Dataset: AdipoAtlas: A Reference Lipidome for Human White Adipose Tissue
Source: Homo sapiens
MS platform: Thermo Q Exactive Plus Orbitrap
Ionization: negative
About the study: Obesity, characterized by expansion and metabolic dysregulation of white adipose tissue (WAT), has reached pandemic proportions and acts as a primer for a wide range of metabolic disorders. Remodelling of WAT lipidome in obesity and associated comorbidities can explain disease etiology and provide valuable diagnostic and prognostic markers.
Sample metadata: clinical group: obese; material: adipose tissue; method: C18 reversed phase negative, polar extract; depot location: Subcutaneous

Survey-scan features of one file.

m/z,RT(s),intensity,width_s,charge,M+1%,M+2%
1180.725,57,6.3e4,4,-,-,-
680.850,57,6.0e4,6,-,-,-
290.855,57,5.9e4,3,-,-,-
1046.748,57,5.6e4,3,-,-,-
762.773,57,5.6e4,5,-,-,-
572.834,57,5.1e4,4,-,-,-
104.017,57,5.1e4,4,-,-,-
199.823,57,4.9e4,7,-,-,-
764.770,57,4.9e4,5,-,-,-
192.990,57,4.6e4,4,-,-,-
596.840,57,4.0e4,4,-,-,-
170.944,58,1.2e6,5,-,-,-
646.856,58,1.2e6,5,1,9,31
228.903,58,9.5e5,4,-,-,-
364.877,58,8.3e5,4,-,-,-
432.865,58,7.4e5,4,1,8,70
500.852,58,7.4e5,4,1,7,65
714.844,58,7.3e5,5,1,13,29
224.803,58,6.5e5,5,-,-,-
176.817,58,6.2e5,11,-,-,-
197.963,58,6.1e5,5,-,-,-
119.947,58,6.0e5,4,-,-,-
568.840,58,5.9e5,4,1,11,74
366.875,58,5.6e5,4,-,-,-
230.900,58,5.6e5,4,-,-,-
333.938,58,5.2e5,5,-,-,-
401.925,58,3.8e5,5,-,-,-
850.818,58,3.3e5,7,1,38,34
469.913,58,3.3e5,5,-,-,-
265.950,58,3.3e5,5,-,-,-
704.815,58,2.9e5,5,-,-,-
286.861,58,2.5e5,4,-,-,-
146.906,58,2.4e5,5,-,-,-
148.904,58,2.2e5,5,-,-,-
216.861,58,2.2e5,8,-,-,-
323.909,58,2.2e5,4,-,-,-
537.900,58,2.1e5,5,-,-,-
772.802,58,1.9e5,6,-,-,-
706.812,58,1.8e5,6,-,-,-
1054.780,58,1.7e5,6,1,30,-
354.849,58,1.4e5,3,-,-,-
490.824,58,1.4e5,4,-,-,-
986.793,58,1.4e5,9,1,34,-
784.828,58,1.4e5,5,-,-,-
300.884,58,1.3e5,5,-,-,-
139.007,58,1.3e5,8,-,-,-
840.790,58,1.2e5,7,-,-,-
774.799,58,1.2e5,7,-,-,-
140.968,58,1.2e5,5,-,-,-
110.976,58,1.1e5,6,-,-,-
270.751,58,1.1e5,4,-,-,-
182.810,58,1.0e5,11,-,-,-
817.823,58,1.0e5,5,-,-,-
322.893,58,9.9e4,4,-,-,-
198.049,58,9.9e4,8,-,-,-
218.874,58,9.9e4,4,-,-,-
594.843,58,9.4e4,6,-,-,-
390.880,58,9.1e4,5,-,-,-
748.837,58,8.9e4,9,1,69,-
793.863,58,8.8e4,8,-,-,-
124.991,58,8.4e4,7,-,-,-
325.906,58,8.2e4,5,-,-,-
103.976,58,7.8e4,7,-,-,-
255.922,58,7.8e4,5,-,-,-
952.798,58,7.6e4,7,-,-,-
910.774,58,7.6e4,7,-,-,-
218.859,58,7.6e4,10,-,-,-
822.838,58,7.3e4,10,-,-,-
268.753,58,7.3e4,5,-,-,-
1122.767,58,7.2e4,9,-,-,-
166.964,58,7.1e4,5,-,-,-
138.875,58,7.0e4,4,-,-,-
694.786,58,6.9e4,6,-,-,-
393.893,58,6.6e4,5,-,-,-
174.897,58,6.6e4,10,-,-,-
101.981,58,6.6e4,3,-,-,-
1016.770,58,6.6e4,3,-,-,-
201.822,58,6.5e4,7,-,-,-
778.815,58,6.2e4,5,-,-,-
504.846,58,6.2e4,4,-,-,-
461.881,58,6.1e4,3,-,-,-
731.834,58,5.4e4,4,-,-,-
663.846,58,5.4e4,3,-,-,-
194.892,58,5.1e4,4,-,-,-
313.880,58,5.1e4,2,-,-,-
730.817,58,4.8e4,10,-,-,-
187.934,58,4.6e4,3,-,-,-
257.919,58,4.6e4,6,-,-,-
260.977,58,4.5e4,4,-,-,-
947.784,58,3.9e4,6,-,-,-
724.872,59,1.0e6,8,1,15,-
126.905,59,8.7e5,6,-,-,-
155.874,59,8.5e5,8,-,-,-
636.827,59,5.1e5,5,-,-,-
782.831,59,4.7e5,7,-,-,-
226.802,59,3.6e5,5,-,-,-
176.993,59,3.3e5,7,-,-,-
918.806,59,2.6e5,7,1,32,25
332.922,59,2.2e5,7,-,-,-
121.944,59,2.0e5,5,-,-,-
604.871,59,1.8e5,8,-,-,-
459.884,59,1.7e5,5,-,-,-
526.855,59,1.6e5,4,-,-,-
605.888,59,1.5e5,5,-,-,-
842.786,59,1.4e5,3,-,-,-
126.997,59,1.3e5,4,-,-,-
908.777,59,1.2e5,7,-,-,-
719.858,59,1.1e5,10,-,-,-
154.974,59,1.1e5,4,-,-,-
211.018,59,1.1e5,8,-,-,-
855.833,59,1.1e5,9,-,-,-
740.846,59,9.6e4,5,-,-,-
673.875,59,9.5e4,4,-,-,-
226.966,59,9.1e4,3,-,-,-
436.859,59,7.9e4,4,-,-,-
157.963,59,7.7e4,4,-,-,-
380.956,59,7.6e4,7,-,-,-
884.812,59,6.9e4,8,1,80,-
976.764,59,6.8e4,7,-,-,-
339.152,59,6.2e4,10,-,-,-
427.204,59,6.2e4,4,-,-,-
685.864,59,6.1e4,6,-,-,-
217.054,59,5.7e4,5,-,-,-
879.797,59,5.5e4,7,-,-,-
1258.740,59,5.4e4,8,-,-,-
134.047,59,4.7e4,9,-,-,-
832.758,59,4.7e4,4,-,-,-
350.868,59,4.6e4,4,-,-,-
640.821,59,4.4e4,3,-,-,-
120.959,59,4.3e4,6,-,-,-
140.910,59,4.3e4,6,-,-,-
139.004,59,4.2e4,8,-,-,-
155.035,59,3.9e4,15,-,-,-
252.117,59,3.8e4,4,-,-,-
109.006,59,9.6e5,8,-,-,-
157.872,59,3.3e5,7,-,-,-
860.847,59,3.1e5,10,-,-,-
468.896,59,2.8e5,6,-,-,-
203.019,59,2.4e5,9,-,-,-
400.909,59,2.3e5,6,-,-,-
271.006,59,1.8e5,6,-,-,-
458.868,59,1.5e5,4,-,-,-
753.852,59,1.5e5,9,1,34,-
826.854,59,1.3e5,8,-,-,-
672.859,59,1.2e5,9,-,-,-
312.968,59,1.1e5,5,-,-,-
923.820,59,9.7e4,10,-,-,-
991.807,59,7.5e4,8,-,-,-
448.943,59,7.2e4,4,-,-,-
295.126,59,6.4e4,7,-,-,-
690.879,59,5.2e4,12,-,-,-
777.816,59,5.1e4,6,-,-,-
460.865,59,5.0e4,5,-,-,-
243.062,59,5.0e4,12,-,-,-
310.920,59,4.0e4,4,-,-,-
117.019,59,3.7e4,27,-,-,-
792.860,60,5.8e5,10,-,-,-
118.963,60,3.7e5,6,-,-,-
207.087,60,2.8e5,10,-,-,-
536.884,60,2.8e5,8,-,-,-
157.871,60,2.1e5,9,-,-,-
113.024,60,1.8e5,6,-,-,-
163.061,60,1.8e5,10,-,-,-
319.101,60,1.5e5,5,-,-,-
996.822,60,1.5e5,10,-,-,-
111.020,60,1.4e5,11,-,-,-
428.961,60,1.3e5,15,-,-,-
267.073,60,1.2e5,11,-,-,-
159.869,60,1.1e5,8,-,-,-
220.907,60,1.1e5,6,-,-,-
254.917,60,1.1e5,5,-,-,-
146.983,60,1.1e5,8,-,-,-
231.048,60,1.1e5,7,-,-,-
264.934,60,1.0e5,8,-,-,-
487.306,60,1.0e5,7,-,-,-
363.127,60,8.7e4,9,-,-,-
889.826,60,7.7e4,11,1,80,-
113.990,60,7.7e4,8,-,-,-
196.023,60,7.5e4,6,-,-,-
154.996,60,7.1e4,8,-,-,-
427.218,60,7.0e4,8,-,-,-
322.904,60,6.7e4,4,-,-,-
112.990,60,6.5e4,9,-,-,-
168.989,60,5.9e4,8,-,-,-
145.031,60,5.6e4,8,-,-,-
812.809,60,5.5e4,7,-,-,-
130.087,60,5.5e4,10,-,-,-
1020.786,60,5.2e4,8,-,-,-
371.901,60,5.1e4,9,-,-,-
251.114,60,3.2e5,10,-,-,-
339.166,60,1.8e5,9,-,-,-
928.835,60,1.7e5,13,-,-,-
787.845,60,1.5e5,6,1,34,-
226.995,60,1.4e5,10,-,-,-
119.035,60,1.4e5,9,-,-,-
171.027,60,9.9e4,10,-,-,-
195.066,60,9.5e4,15,-,-,-
164.071,60,9.2e4,12,-,-,-
187.022,60,7.6e4,8,-,-,-
1190.754,60,7.3e4,7,-,-,-
374.221,60,6.4e4,11,-,-,-
151.026,60,6.1e4,8,-,-,-
176.896,60,5.1e4,10,-,-,-
132.049,60,5.0e4,8,-,-,-
190.842,60,4.8e4,7,-,-,-
232.856,60,4.7e4,10,-,-,-
163.043,60,4.4e4,10,-,-,-
1112.737,60,4.2e4,7,-,-,-
112.988,61,3.6e5,5,-,-,-
295.140,61,2.7e5,10,1,13,-
229.941,61,2.2e5,7,-,-,-
204.124,61,1.8e5,11,-,-,-
360.974,61,1.7e5,14,-,-,-
821.839,61,1.5e5,8,-,-,-
212.963,61,1.2e5,12,-,-,-
758.866,61,1.2e5,9,-,-,-
275.075,61,1.2e5,8,-,-,-
112.989,61,9.7e4,7,-,-,-
128.959,61,8.6e4,10,-,-,-
169.050,61,8.0e4,14,-,-,-
402.178,61,6.5e4,13,-,-,-
179.057,61,5.9e4,10,-,-,-
856.832,61,5.8e4,3,-,-,-
407.153,61,4.5e4,6,-,-,-
241.069,61,2.4e5,10,-,-,-
292.987,61,2.0e5,12,-,-,-
246.950,61,1.3e5,10,-,-,-
224.999,61,1.3e5,7,-,-,-
497.334,61,1.0e5,12,-,-,-
383.192,61,1.0e5,8,-,-,-
384.250,61,9.8e4,12,-,-,-
894.841,61,9.7e4,6,-,-,-
197.043,61,8.8e4,11,-,-,-
186.929,61,8.6e4,10,-,-,-
142.996,61,6.9e4,8,-,-,-
1200.784,61,6.5e4,6,-,-,-
214.019,61,4.9e4,9,-,-,-
157.012,62,9.1e5,9,1,6,-
101.024,62,1.1e5,16,-,-,-
210.884,62,1.0e5,10,-,-,-
214.960,62,8.0e4,12,-,-,-
276.956,62,7.4e4,6,-,-,-
309.057,62,7.2e4,6,-,-,-
1132.796,62,6.8e4,10,-,-,-
213.038,62,6.5e4,12,-,-,-
212.882,62,5.7e4,6,-,-,-
383.178,62,5.1e4,10,-,-,-
140.911,62,4.8e4,4,-,-,-
720.858,62,4.5e4,4,-,-,-
232.057,62,1.4e5,11,-,-,-
1064.809,62,9.3e4,11,-,-,-
218.848,62,4.1e4,5,-,-,-
172.900,63,3.9e5,11,-,-,-
174.899,63,1.3e5,9,-,-,-
861.850,63,6.9e4,10,-,-,-
232.929,63,6.9e4,10,-,-,-
957.813,63,5.8e4,11,-,-,-
227.054,63,5.2e4,7,-,-,-
189.077,63,5.2e4,12,-,-,-
174.002,63,5.0e4,10,-,-,-
1059.795,63,4.5e4,6,-,-,-
139.897,63,2.3e5,7,-,-,-
128.035,63,1.2e5,11,-,-,-
141.895,63,1.1e5,5,-,-,-
444.094,63,1.0e5,7,-,-,-
446.092,63,9.1e4,7,-,-,-
141.894,63,9.1e4,4,-,-,-
215.054,63,8.6e4,9,-,-,-
189.057,63,8.1e4,9,-,-,-
187.929,63,6.7e4,19,-,-,-
143.939,63,5.8e4,13,-,-,-
133.051,63,5.5e4,12,-,-,-
808.834,63,5.4e4,11,-,-,-
253.069,63,5.1e4,13,-,-,-
138.056,63,5.1e4,13,-,-,-
726.877,63,4.5e4,6,-,-,-
213.015,64,5.2e5,10,-,-,-
138.913,64,1.0e5,10,-,-,-
346.196,64,8.7e4,13,-,-,-
205.014,64,4.4e4,11,-,-,-
204.017,64,3.8e4,7,-,-,-
143.892,64,3.7e4,4,-,-,-
241.125,64,5.5e4,9,-,-,-
159.066,65,1.6e5,14,-,-,-
183.027,65,6.7e4,10,-,-,-
150.056,65,4.0e4,8,-,-,-
173.082,65,1.1e6,12,-,-,-
147.066,65,3.1e5,12,-,-,-
103.040,65,1.7e5,14,-,-,-
145.050,65,1.4e5,13,-,-,-
185.043,65,8.4e4,12,-,-,-
203.092,65,7.4e4,15,-,-,-
259.073,65,3.8e4,10,-,-,-
161.082,66,1.5e5,14,-,-,-
105.017,66,1.0e5,13,-,-,-
260.069,66,9.3e4,8,-,-,-
157.050,66,8.4e4,18,-,-,-
104.021,66,5.2e4,13,-,-,-
181.051,66,5.0e4,13,-,-,-
159.028,66,4.7e4,8,-,-,-
186.113,66,4.0e4,10,-,-,-
133.012,66,3.7e4,13,-,-,-
129.056,66,4.0e5,19,-,-,-
115.040,66,3.4e5,16,1,8,-
271.166,66,1.5e5,12,1,17,-
217.108,66,1.5e5,15,-,-,-
186.052,66,9.7e4,12,-,-,-
306.880,66,9.6e4,6,-,-,-
274.962,66,7.6e4,12,-,-,-
227.038,66,6.4e4,7,-,-,-
263.114,66,4.1e4,8,-,-,-
117.056,67,3.0e5,13,-,-,-
174.085,67,9.3e4,12,-,-,-
304.881,67,8.2e4,4,-,-,-
206.082,67,5.2e4,13,-,-,-
260.932,67,1.1e6,11,1,9,64
196.025,67,6.9e5,8,1,8,-
215.092,67,1.3e5,16,-,-,-
171.947,67,1.1e5,16,-,-,-
131.061,67,1.0e5,11,-,-,-
243.124,67,1.0e5,18,-,-,-
197.082,67,7.0e4,18,-,-,-
151.984,67,5.2e4,11,-,-,-
700.911,67,4.6e4,12,-,-,-
352.868,67,3.9e4,5,-,-,-
125.061,67,3.8e4,14,-,-,-
143.071,68,3.4e5,13,1,10,-
115.021,68,1.7e5,10,-,-,-
264.927,68,1.5e5,11,-,-,-
496.949,68,1.1e5,14,-,-,-
220.101,68,9.3e4,12,-,-,-
201.077,68,8.1e4,13,-,-,-
188.101,68,7.8e4,10,-,-,-
229.108,68,7.7e4,13,-,-,-
183.066,68,7.1e4,16,-,-,-
257.103,68,5.8e4,13,-,-,-
241.108,68,5.3e4,13,-,-,-
114.024,68,4.8e4,11,-,-,-
158.082,68,4.7e4,13,-,-,-
141.056,68,4.5e4,17,-,-,-
159.939,68,4.4e4,17,-,-,-
450.918,68,4.1e4,7,-,-,-
171.066,68,1.4e5,16,-,-,-
564.936,68,9.5e4,12,-,-,-
632.924,68,8.3e4,11,-,-,-
127.040,68,8.0e4,16,-,-,-
172.098,69,6.9e4,11,-,-,-
139.076,69,6.6e4,13,-,-,-
151.040,69,1.9e5,13,-,-,-
255.085,69,7.7e4,15,-,-,-
398.886,69,3.8e4,15,-,-,-
388.996,70,9.4e5,8,1,17,46
207.060,70,1.0e5,9,-,-,-
666.841,70,1.0e5,9,-,-,-
135.045,70,8.4e4,11,-,-,-
183.005,70,6.9e4,12,-,-,-
734.828,70,6.8e4,8,-,-,-
193.090,70,5.1e4,17,-,-,-
231.021,70,4.6e4,8,-,-,-
199.098,70,2.2e5,12,-,-,-
598.853,70,1.4e5,8,-,-,-
180.016,70,1.2e5,9,-,-,-
362.941,70,8.4e4,11,-,-,-
650.868,70,7.3e4,7,-,-,-
286.135,70,5.4e4,11,-,-,-
718.856,70,5.3e4,7,-,-,-
395.894,70,4.9e4,12,-,-,-
392.895,70,4.6e4,17,-,-,-
392.990,70,4.5e4,8,-,-,-
802.816,70,4.4e4,7,-,-,-
113.061,70,4.4e4,21,-,-,-
227.093,70,4.1e4,6,-,-,-
137.024,71,2.1e5,14,-,-,-
582.881,71,1.1e5,8,-,-,-
396.891,71,8.9e4,10,-,-,-
259.119,71,5.4e4,12,-,-,-
179.071,71,5.1e4,13,-,-,-
327.055,71,5.0e4,7,-,-,-
273.134,71,4.1e4,15,-,-,-
191.083,71,3.9e4,10,-,-,-
187.097,72,8.4e5,11,-,-,-
131.071,72,8.1e5,10,1,7,-
325.059,72,4.3e5,8,-,-,-
185.082,72,2.7e5,18,-,-,-
175.097,72,2.1e5,11,-,-,-
226.971,72,2.1e5,11,-,-,-
236.078,72,1.9e5,9,-,-,-
198.041,72,1.7e5,11,-,-,-
446.906,72,1.3e5,9,-,-,-
199.059,72,8.7e4,11,-,-,-
262.958,72,7.0e4,8,-,-,-
257.140,72,6.8e4,19,-,-,-
165.029,72,5.6e4,9,-,-,-
228.160,72,5.0e4,9,-,-,-
112.999,72,4.8e4,219,-,-,-
388.979,72,4.0e4,6,-,-,-
514.893,72,1.4e5,8,-,-,-
164.037,72,1.3e5,9,-,-,-
228.969,72,1.1e5,10,-,-,-
188.111,72,1.1e5,11,-,-,-
